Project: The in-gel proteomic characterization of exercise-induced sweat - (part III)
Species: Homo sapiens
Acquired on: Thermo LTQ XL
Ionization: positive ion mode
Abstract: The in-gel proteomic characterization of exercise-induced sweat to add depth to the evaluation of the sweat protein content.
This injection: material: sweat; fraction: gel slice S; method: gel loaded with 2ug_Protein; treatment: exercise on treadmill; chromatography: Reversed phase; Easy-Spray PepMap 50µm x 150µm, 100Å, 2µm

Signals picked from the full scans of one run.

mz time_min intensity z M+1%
728.797 37.79 3.9e4 - -
909.743 37.79 3.5e4 - -
1143.086 37.79 2.8e4 2 82
779.951 37.79 2.3e4 1 41
1210.584 37.79 2.0e4 - -
749.889 37.79 1.6e4 2 108
1109.532 37.79 1.5e4 1 77
995.489 37.79 1.5e4 - -
735.398 37.91 3.4e5 - -
668.347 37.91 1.3e5 - -
659.341 37.91 6.0e4 - -
766.732 37.91 5.8e4 3 121
489.598 37.91 4.2e4 - -
1149.587 37.91 3.8e4 1 72
654.851 37.91 2.8e4 2 45
975.514 37.91 2.3e4 - -
707.382 37.91 1.8e4 - -
605.791 37.91 1.5e4 2 77
1088.601 37.91 1.4e4 - -
961.463 38.03 8.2e4 - -
1111.064 38.03 7.6e4 - -
961.859 38.03 6.2e4 - -
985.071 38.03 3.2e4 - -
984.471 38.03 2.7e4 - -
962.259 38.03 2.6e4 - -
741.379 38.03 1.7e4 - -
729.631 38.16 3.6e5 2 53
729.380 38.16 2.3e5 2 140
962.058 38.16 4.4e4 - -
878.434 38.16 4.0e4 1 38
779.366 38.16 3.2e4 - -
725.627 38.16 3.0e4 - -
984.870 38.16 2.6e4 - -
991.518 38.16 1.9e4 - -
963.501 38.16 1.8e4 - -
903.183 38.30 2.3e4 - -
839.442 38.43 2.2e5 2 83
839.191 38.43 1.3e5 2 156
964.261 38.43 9.8e4 1 20
964.462 38.43 7.9e4 1 9
